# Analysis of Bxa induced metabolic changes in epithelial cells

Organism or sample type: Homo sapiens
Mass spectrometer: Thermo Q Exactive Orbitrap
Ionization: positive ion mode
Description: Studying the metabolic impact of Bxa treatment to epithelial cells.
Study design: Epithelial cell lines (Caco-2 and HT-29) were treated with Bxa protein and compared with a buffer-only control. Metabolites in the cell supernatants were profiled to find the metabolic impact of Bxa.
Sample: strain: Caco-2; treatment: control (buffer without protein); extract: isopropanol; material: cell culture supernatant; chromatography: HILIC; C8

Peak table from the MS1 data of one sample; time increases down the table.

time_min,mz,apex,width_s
8.80,166.053,5.6e4,7
8.80,318.938,3.6e4,11
8.81,100.024,9.2e4,3
8.84,148.133,3.2e4,4
8.84,111.009,1.4e5,1
8.84,248.149,4.2e4,4
8.87,203.081,1.1e5,6
8.89,380.908,2.0e4,5
8.90,353.947,2.1e4,6
8.92,266.928,8.9e4,9
8.92,162.117,2.5e4,2
8.93,152.947,8.2e4,3
8.93,216.951,5.8e4,9
8.93,257.977,5.2e4,9
8.93,241.964,4.9e4,9
8.93,198.940,2.3e4,8
8.94,302.135,2.6e4,4
8.95,240.967,3.7e4,9
8.95,334.915,2.8e4,8
8.95,346.909,2.2e4,9
8.95,81.520,6.6e4,8
8.95,328.898,2.8e4,9
8.96,97.991,3.2e4,10
8.96,396.886,3.5e4,10
8.96,458.856,2.3e4,8
8.97,369.925,3.3e4,9
8.97,256.948,2.6e4,9
8.97,168.016,2.4e4,10
8.99,138.055,1.1e5,4
8.99,273.955,2.0e4,8
8.99,344.876,7.0e4,12
8.99,102.970,3.5e4,10
8.99,70.013,3.3e4,9
9.00,232.928,1.9e5,9
9.00,296.046,4.5e4,14
9.00,412.863,3.7e4,16
9.00,474.834,3.4e4,8
9.00,90.526,2.6e4,9
9.00,273.917,2.1e4,10
9.00,259.937,1.8e4,9
9.00,129.979,5.3e4,10
9.00,298.042,3.1e4,19
9.01,152.947,1.2e5,5
9.01,362.886,3.1e4,8
9.01,480.851,2.0e4,19
9.02,282.905,1.9e5,20
9.02,385.902,3.8e4,8
9.03,245.150,7.8e4,3
9.03,189.135,4.8e4,3
9.03,156.042,4.5e4,2
9.04,140.068,1.2e5,2
9.08,156.042,1.2e5,3
9.09,202.039,6.6e4,4
9.10,170.081,1.5e5,2
9.11,309.138,6.0e4,4
9.11,286.140,2.6e4,5
9.12,139.098,2.8e4,4
9.13,151.035,1.2e5,9
9.14,128.019,1.0e5,10
9.14,362.886,1.8e4,8
9.15,152.947,8.6e4,4
9.15,418.880,2.0e4,10
9.16,288.922,2.9e4,11
9.16,265.177,1.1e5,8
9.16,350.893,5.4e4,20
9.16,220.935,5.3e4,22
9.16,255.047,2.7e4,8
9.17,74.096,8.6e4,5
9.18,119.090,1.1e5,6
9.18,296.046,6.5e4,9
9.19,152.071,4.5e4,8
9.19,74.096,1.0e5,3
9.19,203.085,1.8e4,10
9.20,203.081,1.1e5,16
9.20,163.133,1.3e5,59
9.21,197.173,3.5e4,13
9.21,152.118,1.9e4,27
9.22,132.102,1.5e5,3
9.22,152.947,7.5e4,4
9.22,107.070,2.1e4,12
9.23,158.027,1.1e5,48
9.23,171.085,2.7e4,10
9.23,300.960,2.7e4,5
9.23,269.063,2.0e4,5
9.23,203.081,1.2e5,5
9.24,132.102,1.5e5,6
9.24,284.995,2.2e4,4
9.24,185.115,1.8e4,11
9.24,278.978,6.9e4,6
9.24,430.918,2.4e4,5
9.25,263.013,7.2e4,6
9.25,320.005,4.1e4,6
9.25,296.989,3.5e4,5
9.25,250.178,2.6e4,9
9.26,309.138,1.9e4,4
9.27,197.101,7.3e4,1
9.27,156.077,6.8e4,7
9.27,367.183,1.5e5,3
9.28,264.143,2.0e4,3
9.28,130.097,6.6e4,1
9.28,157.108,2.0e4,1
9.29,281.054,5.7e4,8
9.29,277.082,1.8e4,8
9.30,176.116,1.9e5,3
9.30,437.258,1.0e5,7
9.30,409.160,2.8e4,6
9.31,158.092,1.5e5,2
9.31,343.024,4.0e4,8
9.32,130.097,1.4e5,2
9.32,387.178,9.7e4,5
9.32,157.108,5.0e4,2
9.32,132.077,4.3e4,6
9.32,241.061,3.7e4,6
9.32,583.272,2.3e4,5
9.32,158.092,1.5e5,4
9.32,116.071,1.3e5,9
9.32,523.343,9.9e4,4
9.32,179.090,5.1e4,7
9.33,561.290,5.0e4,4
9.33,213.075,2.3e4,6
9.33,697.454,1.9e4,3
9.34,545.325,5.6e4,4
9.34,243.094,3.5e4,6
9.34,339.149,3.2e4,5
9.34,213.066,2.2e4,6
9.34,157.108,4.9e4,2
9.34,350.228,4.5e4,5
9.34,719.436,2.1e4,4
9.34,524.346,1.9e4,4
9.35,175.112,3.9e4,4
9.35,198.104,2.1e4,7
9.35,175.106,2.0e4,3
9.35,393.195,1.9e4,7
9.35,177.125,2.1e4,8
9.36,110.071,9.0e4,2
9.36,409.205,5.1e4,9
9.36,363.247,2.4e4,4
9.37,130.097,1.1e5,3
9.37,132.102,1.1e5,4
9.37,148.043,2.9e4,4
9.37,322.155,2.6e4,4
9.38,542.248,2.1e4,4
9.38,219.083,3.2e4,9
9.39,74.096,7.0e4,14
9.40,178.058,1.2e5,2
9.40,159.121,1.6e5,4
9.40,180.099,1.8e4,4
9.41,368.136,2.8e4,5
9.42,156.073,2.4e4,2
9.42,352.171,1.9e4,7
9.43,304.138,1.0e5,4
9.43,175.124,6.0e4,7
9.43,607.269,4.8e4,4
9.44,245.150,5.4e4,6
9.44,323.982,1.8e4,8
9.44,262.011,4.2e4,7
9.46,240.029,1.7e5,8
9.46,156.073,2.4e4,3
9.46,349.094,2.7e4,6
9.46,326.114,1.9e4,4
9.47,143.997,1.3e5,4
9.47,158.027,9.6e4,6
9.47,162.112,4.5e4,6
9.47,175.115,3.7e4,7
9.47,217.050,3.5e4,5
9.47,170.081,1.6e5,8
9.48,221.124,4.3e4,9
9.48,200.041,4.5e4,11
9.48,610.268,3.6e4,6
9.49,571.257,5.2e4,4
9.49,628.279,3.0e4,5
9.50,111.055,3.8e4,8
9.51,175.123,3.9e4,4
9.51,115.087,1.2e5,6
9.51,169.133,6.5e4,4
9.51,157.074,5.6e4,10
9.51,70.065,2.3e4,7
9.52,340.130,3.0e4,12
9.54,179.062,2.4e4,13
9.54,419.692,1.8e4,4
9.55,486.235,4.8e4,8
9.55,518.227,3.9e4,4
9.55,530.199,3.6e4,5
9.55,194.033,3.5e4,10
9.55,430.682,3.5e4,3
9.55,580.289,3.4e4,3
9.55,492.744,2.6e4,4
9.55,525.717,2.6e4,5
9.55,331.166,1.5e5,5
9.55,488.262,1.3e5,4
9.55,148.110,1.1e5,6
9.55,426.201,7.2e4,3
9.55,359.165,6.0e4,6
9.55,683.306,5.9e4,4
9.55,689.322,5.4e4,4
9.55,623.377,5.1e4,4
9.55,507.236,5.0e4,3
9.55,353.148,3.7e4,4
9.55,337.183,3.4e4,5
9.55,508.217,3.3e4,7
9.55,514.726,2.7e4,5
9.55,503.735,2.7e4,5
9.55,441.674,2.6e4,5
9.55,692.270,2.5e4,3
9.55,215.088,2.5e4,6
9.55,315.188,2.4e4,5
9.55,511.718,2.3e4,4
9.55,569.298,2.2e4,3
9.56,521.235,1.2e5,4
9.56,645.359,1.2e5,3
9.56,510.244,1.2e5,4
9.56,667.341,7.8e4,4
9.56,415.210,7.7e4,3
9.56,293.219,7.4e4,5
9.56,315.201,7.0e4,5
9.56,499.755,6.7e4,4
9.56,661.324,3.8e4,4
9.56,404.219,3.7e4,3
9.56,477.773,3.2e4,3
9.56,602.271,2.8e4,4
9.56,101.107,2.4e4,6
9.56,112.076,2.0e4,5
9.56,203.150,1.9e4,6
9.56,496.245,1.9e4,3
9.56,605.279,1.8e4,4
9.56,302.183,1.8e4,7
9.56,429.209,1.8e4,5
9.56,191.077,1.4e5,6
9.56,437.192,4.4e4,4
9.56,522.709,2.4e4,4
9.56,440.200,2.1e4,4
9.56,515.219,2.1e4,4
9.57,185.069,5.5e4,4
9.57,591.279,3.1e4,4
9.57,521.737,2.8e4,4
9.57,143.081,2.0e4,4
9.57,599.263,1.8e4,3
9.58,559.246,2.3e4,8
9.58,418.218,1.8e4,4
9.59,541.236,3.8e4,5
9.59,226.086,2.7e4,9
9.60,175.123,2.2e4,8
9.60,147.116,9.9e4,3
9.61,147.109,5.3e4,3
9.62,144.102,1.6e5,4
9.62,156.073,1.8e4,2
9.63,227.137,2.0e4,4
9.63,221.150,1.8e4,4
9.64,147.108,1.9e4,4
9.64,131.090,1.5e5,2
9.64,156.081,2.3e4,9
9.65,246.156,1.8e4,4
9.66,291.185,5.9e4,6
9.66,203.139,4.9e4,4
9.66,132.102,1.4e5,18
9.66,366.151,2.0e4,5
9.67,309.166,2.4e4,9
9.67,175.114,2.3e4,8
9.67,388.177,4.5e4,8
9.68,203.081,9.8e4,25
9.69,84.960,1.2e5,9
9.69,191.139,6.4e4,4
9.70,167.013,8.1e4,30
9.70,152.071,1.9e4,14
9.71,158.027,1.1e5,13
9.71,253.047,3.8e4,13
9.71,74.096,9.6e4,11
9.72,143.997,9.4e4,1
9.73,116.071,8.9e4,5
9.73,292.198,4.2e4,6
9.74,170.081,1.7e5,4
9.74,147.077,2.6e4,12
9.74,188.139,2.5e4,3
9.74,232.140,2.1e4,3
9.74,151.035,1.8e4,16
9.74,255.944,2.4e4,10
9.74,325.161,2.4e4,5
9.75,143.997,9.4e4,4
9.75,321.035,1.9e4,9
9.75,296.046,3.1e4,7
9.76,148.043,1.8e4,4
9.78,266.110,1.2e5,2
9.79,265.103,1.9e5,2
9.81,266.105,4.9e4,4
9.81,266.105,4.1e4,2
9.82,81.045,5.1e4,4
9.82,264.847,2.0e4,4
9.82,123.068,4.3e4,5
9.82,163.098,4.2e4,4
9.82,382.191,2.6e4,5
9.82,266.459,2.6e4,3
9.82,263.775,2.5e4,3
9.83,178.086,6.2e4,6
9.83,265.377,2.2e4,3
9.83,265.375,2.4e4,4
9.85,265.122,1.8e5,4
9.85,161.128,1.3e5,2
9.85,145.051,8.8e4,2
9.85,170.118,5.4e4,5
9.85,263.775,1.9e4,2
9.87,161.128,1.7e5,2
9.88,266.110,1.6e5,3
9.90,458.690,4.4e4,6
9.91,467.695,9.1e4,6
9.91,241.155,9.6e4,28
9.93,116.071,4.3e4,367
9.93,468.197,3.9e4,5
9.93,266.112,1.9e4,4
9.93,130.086,1.2e5,6
9.94,204.147,3.4e4,4
9.95,86.096,5.0e4,3
9.95,84.960,1.0e5,2
9.96,147.113,1.7e5,5
9.96,249.096,3.5e4,5
9.96,203.081,1.1e5,17
9.97,158.027,1.2e5,19
9.97,388.177,2.3e4,16
9.97,152.071,2.3e4,32
9.99,132.102,1.4e5,9
9.99,74.096,9.3e4,7
9.99,84.960,1.0e5,4
10.00,170.092,5.4e4,1
10.00,162.112,2.9e4,39
10.01,122.071,1.6e5,3
10.01,262.180,2.8e4,147
10.02,132.102,1.2e5,3
10.03,171.149,1.0e5,23
10.03,330.300,2.4e4,175
10.03,123.080,2.1e4,33
10.04,84.960,9.4e4,4
10.04,510.194,2.4e4,8
10.04,163.133,1.4e5,12
10.04,147.113,1.1e5,2
10.05,130.086,8.2e4,3
10.06,170.092,1.7e5,3
10.07,158.027,1.3e5,5
10.07,178.086,3.2e4,5
10.07,156.077,1.5e5,9
10.07,203.150,1.4e5,4
10.09,163.133,1.5e5,9
10.09,350.893,1.8e4,31
10.09,438.379,2.1e4,362
10.10,130.159,2.3e4,363
10.11,203.081,1.2e5,4
10.11,147.113,9.4e4,15
10.11,289.293,5.0e4,182
10.11,84.960,9.9e4,11
10.12,132.102,1.4e5,4
10.13,170.081,1.7e5,73
10.14,482.405,2.6e4,158
10.15,132.102,1.4e5,3
10.15,130.086,7.4e4,7
10.16,124.087,2.5e4,25
10.16,143.997,8.0e4,3
10.16,223.988,2.6e4,233
10.17,570.458,2.0e4,39
10.17,148.097,2.0e4,6
10.18,152.947,3.0e4,41
10.19,143.997,8.2e4,3
10.19,158.027,1.3e5,5
10.19,203.081,1.2e5,3
10.21,132.102,1.3e5,4
10.21,152.118,2.1e4,25
10.23,166.086,4.0e4,381
10.23,102.128,3.6e4,365
10.24,167.013,6.6e4,89
10.24,215.139,1.8e4,4
10.24,100.112,2.4e4,42
10.26,316.321,9.6e4,192
10.26,132.102,1.4e5,7
10.26,175.119,9.7e4,4
10.27,220.935,4.3e4,33
10.27,203.081,1.2e5,2
10.27,74.096,1.1e5,16
10.27,526.432,2.2e4,43
10.28,282.905,2.9e4,34
10.28,317.325,2.2e4,39
10.28,143.997,7.8e4,151
10.31,74.096,9.4e4,3
10.31,288.922,4.8e4,31
10.31,296.046,8.2e4,29
10.32,491.247,2.1e4,5
10.33,203.081,1.2e5,3
10.34,226.952,1.9e4,25
10.35,203.081,1.2e5,3
10.36,170.092,1.3e5,2
10.36,86.096,4.6e4,4
10.38,156.077,9.0e4,3
10.39,84.960,7.9e4,46
10.41,604.255,5.4e4,12
10.41,176.092,3.8e4,21
10.41,357.161,3.1e4,8
10.41,425.199,2.1e4,11
10.42,407.188,1.9e4,19
10.42,292.643,7.0e4,17
10.42,252.144,3.5e4,4
10.44,74.096,8.8e4,12
10.44,666.226,2.0e4,12
10.47,203.081,1.0e5,5
10.48,156.077,7.9e4,2
